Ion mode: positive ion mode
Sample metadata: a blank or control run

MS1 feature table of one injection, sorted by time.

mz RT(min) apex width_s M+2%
217.107 22.95 4.8e5 395 -
276.195 22.95 3.5e5 10 -
234.133 22.95 2.5e5 407 -
428.275 22.95 1.4e5 12 -
90.092 22.99 9.5e5 33 -
88.076 22.99 9.3e5 55 -
199.144 22.99 8.4e5 12 -
74.097 22.99 8.1e5 393 -
114.092 22.99 7.9e5 319 -
255.206 22.99 6.4e5 10 -
130.159 22.99 4.0e5 43 -
244.202 22.99 2.3e5 12 -
227.067 22.99 2.0e5 10 -
300.264 22.99 1.8e5 10 -
100.112 22.99 1.7e5 124 -
149.023 22.99 1.6e5 66 -
227.175 22.99 1.6e5 12 -
290.268 22.99 1.5e5 12 -
227.211 22.99 1.5e5 10 -
109.101 22.99 1.4e5 22 -
102.128 22.99 1.4e5 165 -
228.196 23.02 4.0e5 14 -
313.143 23.02 2.2e5 140 -
88.113 23.02 2.1e5 69 -
124.087 23.02 2.0e5 21 -
81.045 23.05 2.5e5 12 -
141.113 23.05 1.5e5 20 -
237.196 23.05 1.5e5 14 -
138.091 23.08 2.0e5 36 -
83.061 23.12 2.2e6 16 -
122.097 23.15 2.3e6 24 -
112.087 23.15 5.2e5 32 -
242.078 23.15 2.7e5 10 -
225.052 23.15 2.4e5 10 -
202.180 23.18 4.9e5 32 -
338.341 23.18 2.4e5 16 -
402.116 23.25 2.6e5 10 -
385.090 23.25 2.4e5 22 -
130.159 23.35 3.1e5 47 -
141.113 23.35 2.0e5 20 -
